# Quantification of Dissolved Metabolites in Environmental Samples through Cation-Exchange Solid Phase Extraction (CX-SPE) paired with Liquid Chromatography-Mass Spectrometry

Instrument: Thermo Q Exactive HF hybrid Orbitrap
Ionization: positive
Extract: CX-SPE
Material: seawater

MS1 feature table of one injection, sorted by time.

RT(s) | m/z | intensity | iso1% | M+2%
297 | 141.102 | 2.0e4 | - | -
297 | 227.184 | 1.9e4 | - | -
297 | 209.013 | 1.8e4 | - | -
298 | 140.071 | 4.8e4 | - | -
298 | 104.107 | 2.0e4 | - | -
298 | 67.030 | 1.9e4 | - | -
298 | 89.060 | 1.9e4 | - | -
299 | 110.097 | 3.8e4 | - | -
299 | 227.264 | 2.1e4 | - | -
299 | 163.087 | 2.0e4 | - | -
300 | 297.192 | 2.1e4 | - | -
301 | 141.047 | 8.8e4 | - | -
301 | 224.100 | 2.5e4 | - | -
301 | 329.171 | 2.3e4 | - | -
301 | 406.056 | 1.9e4 | - | -
302 | 173.067 | 5.5e4 | - | -
302 | 591.403 | 2.2e4 | - | -
302 | 240.123 | 2.2e4 | - | -
302 | 164.107 | 2.1e4 | - | -
302 | 151.033 | 2.1e4 | - | -
302 | 218.211 | 1.8e4 | - | -
303 | 132.041 | 2.8e4 | - | -
304 | 136.076 | 2.3e4 | - | -
305 | 235.913 | 2.2e4 | - | -
305 | 536.165 | 2.0e4 | - | -
306 | 410.183 | 2.0e4 | - | -
306 | 211.108 | 1.7e4 | - | -
307 | 105.045 | 1.1e5 | - | -
307 | 157.170 | 5.0e4 | - | -
307 | 126.077 | 2.8e4 | - | -
307 | 399.347 | 2.6e4 | - | -
307 | 155.082 | 2.6e4 | - | -
307 | 179.118 | 2.4e4 | - | -
307 | 178.986 | 2.2e4 | - | -
307 | 202.108 | 2.1e4 | - | -
307 | 132.056 | 2.0e4 | - | -
308 | 316.176 | 2.6e4 | - | -
308 | 590.063 | 2.6e4 | - | -
309 | 97.048 | 4.3e4 | - | -
309 | 371.327 | 2.4e4 | - | -
309 | 382.201 | 2.0e4 | - | -
309 | 708.511 | 1.7e4 | - | -
309 | 302.138 | 1.7e4 | - | -
310 | 146.081 | 6.8e4 | - | -
310 | 252.138 | 2.5e4 | - | -
310 | 261.160 | 2.3e4 | - | -
310 | 193.159 | 2.2e4 | - | -
310 | 398.994 | 2.1e4 | - | -
310 | 310.311 | 1.9e4 | - | -
311 | 170.081 | 2.6e4 | - | -
311 | 294.134 | 2.5e4 | - | -
311 | 134.090 | 2.2e4 | - | -
311 | 244.264 | 2.2e4 | - | -
311 | 388.197 | 2.1e4 | - | -
311 | 416.373 | 2.0e4 | - | -
311 | 67.030 | 1.8e4 | - | -
311 | 86.097 | 1.8e4 | - | -
312 | 530.143 | 1.3e5 | 29 | -
312 | 131.057 | 4.4e4 | - | -
312 | 184.170 | 2.4e4 | - | -
312 | 167.093 | 2.4e4 | - | -
312 | 154.086 | 2.2e4 | - | -
312 | 138.055 | 2.2e4 | - | -
312 | 108.056 | 2.0e4 | - | -
312 | 354.051 | 1.9e4 | - | -
312 | 321.051 | 1.9e4 | - | -
313 | 173.103 | 2.8e4 | - | -
313 | 217.107 | 2.6e4 | - | -
313 | 108.081 | 2.1e4 | - | -
313 | 289.176 | 2.1e4 | - | -
313 | 277.155 | 1.8e4 | - | -
313 | 111.081 | 1.8e4 | - | -
314 | 240.123 | 1.8e4 | - | -
314 | 135.097 | 7.3e4 | - | -
314 | 196.108 | 2.7e4 | - | -
314 | 103.956 | 1.9e4 | - | -
314 | 150.092 | 1.8e4 | - | -
314 | 82.053 | 1.7e4 | - | -
315 | 126.078 | 3.3e4 | - | -
315 | 61.062 | 2.1e4 | - | -
315 | 406.057 | 2.1e4 | - | -
315 | 165.139 | 1.8e4 | - | -
316 | 283.165 | 2.0e4 | - | -
317 | 245.113 | 2.4e4 | - | -
317 | 151.033 | 2.3e4 | - | -
317 | 153.091 | 1.7e4 | - | -
318 | 323.175 | 3.5e4 | - | -
318 | 144.102 | 2.3e4 | - | -
318 | 161.092 | 2.1e4 | - | -
318 | 532.440 | 2.1e4 | - | -
318 | 168.065 | 1.8e4 | - | -
318 | 289.140 | 1.8e4 | - | -
318 | 328.202 | 1.7e4 | - | -
318 | 286.202 | 1.7e4 | - | -
319 | 227.183 | 2.6e4 | - | -
319 | 397.398 | 2.3e4 | - | -
319 | 209.129 | 2.3e4 | - | -
319 | 354.337 | 2.3e4 | - | -
319 | 540.535 | 2.2e4 | - | -
319 | 410.183 | 1.9e4 | - | -
319 | 216.124 | 1.7e4 | - | -
320 | 339.621 | 7.6e4 | - | -
320 | 181.102 | 4.8e4 | - | -
320 | 680.995 | 4.4e4 | - | -
320 | 663.453 | 2.4e4 | - | -
320 | 392.192 | 2.4e4 | - | -
320 | 243.134 | 2.2e4 | - | -
320 | 141.139 | 2.0e4 | - | -
320 | 167.118 | 2.0e4 | - | -
320 | 127.062 | 1.9e4 | - | -
320 | 434.039 | 1.9e4 | - | -
320 | 411.261 | 1.9e4 | - | -
321 | 407.050 | 3.3e4 | - | -
321 | 256.264 | 2.8e4 | - | -
321 | 398.994 | 2.1e4 | - | -
322 | 105.045 | 1.1e5 | - | -
322 | 308.197 | 1.9e4 | - | -
322 | 235.108 | 1.7e4 | - | -
323 | 273.147 | 2.6e4 | - | -
324 | 86.036 | 4.4e4 | - | -
324 | 150.092 | 2.4e4 | - | -
324 | 116.046 | 2.1e4 | - | -
324 | 210.185 | 1.9e4 | - | -
324 | 302.138 | 1.7e4 | - | -
325 | 240.123 | 2.2e4 | - | -
325 | 370.186 | 2.8e4 | - | -
325 | 198.149 | 2.5e4 | - | -
325 | 391.190 | 1.9e4 | - | -
325 | 96.058 | 1.8e4 | - | -
325 | 406.223 | 1.8e4 | - | -
326 | 279.159 | 3.0e4 | - | -
326 | 252.049 | 2.8e4 | - | -
326 | 224.100 | 2.5e4 | - | -
327 | 114.067 | 1.2e5 | - | -
327 | 116.107 | 9.3e4 | - | -
327 | 615.121 | 8.2e4 | - | -
327 | 96.056 | 6.0e4 | - | -
327 | 112.062 | 5.4e4 | - | -
327 | 100.040 | 4.4e4 | - | -
327 | 487.654 | 3.9e4 | - | -
327 | 106.066 | 3.0e4 | - | -
327 | 259.148 | 2.8e4 | - | -
327 | 198.185 | 2.8e4 | - | -
327 | 416.373 | 2.5e4 | - | -
327 | 370.234 | 2.1e4 | - | -
327 | 211.107 | 1.9e4 | - | -
328 | 678.997 | 8.8e4 | - | -
328 | 236.081 | 3.3e4 | - | -
328 | 181.113 | 3.3e4 | - | -
328 | 371.092 | 3.1e4 | - | -
328 | 189.020 | 1.9e4 | - | -
329 | 320.058 | 3.3e4 | - | -
329 | 105.074 | 2.3e4 | - | -
329 | 240.233 | 2.0e4 | - | -
330 | 243.150 | 7.0e4 | - | -
330 | 120.066 | 3.0e4 | - | -
330 | 134.097 | 2.5e4 | - | -
330 | 95.050 | 2.3e4 | - | -
331 | 120.056 | 3.4e4 | - | -
331 | 131.163 | 3.0e4 | - | -
331 | 421.233 | 3.0e4 | - | -
331 | 220.133 | 2.8e4 | - | -
331 | 229.199 | 2.8e4 | - | -
331 | 114.055 | 2.7e4 | - | -
331 | 251.055 | 2.5e4 | - | -
331 | 182.081 | 2.5e4 | - | -
331 | 61.062 | 2.2e4 | - | -
331 | 416.215 | 2.1e4 | - | -
331 | 536.165 | 2.0e4 | - | -
331 | 141.102 | 1.8e4 | - | -
332 | 105.045 | 1.0e5 | - | -
332 | 257.165 | 5.2e4 | - | -
332 | 235.913 | 2.9e4 | - | -
332 | 312.041 | 2.6e4 | - | -
332 | 175.098 | 2.2e4 | - | -
332 | 139.098 | 2.2e4 | - | -
332 | 179.118 | 2.2e4 | - | -
332 | 216.124 | 2.0e4 | - | -
333 | 532.439 | 2.0e4 | - | -
334 | 680.480 | 3.2e4 | - | -
334 | 313.143 | 3.2e4 | - | -
334 | 226.053 | 2.7e4 | - | -
334 | 412.992 | 2.7e4 | - | -
334 | 227.183 | 2.3e4 | - | -
334 | 224.092 | 2.2e4 | - | -
334 | 196.080 | 2.1e4 | - | -
334 | 144.102 | 2.0e4 | - | -
334 | 100.087 | 1.9e4 | - | -
334 | 268.155 | 1.8e4 | - | -
335 | 101.108 | 2.2e4 | - | -
336 | 366.211 | 3.1e4 | - | -
336 | 154.086 | 3.0e4 | - | -
336 | 345.181 | 2.8e4 | - | -
336 | 280.170 | 2.7e4 | - | -
336 | 151.092 | 2.4e4 | - | -
336 | 318.300 | 2.4e4 | - | -
336 | 371.229 | 2.3e4 | - | -
336 | 422.203 | 1.9e4 | - | -
336 | 352.321 | 1.9e4 | - | -
337 | 127.074 | 9.4e4 | - | -
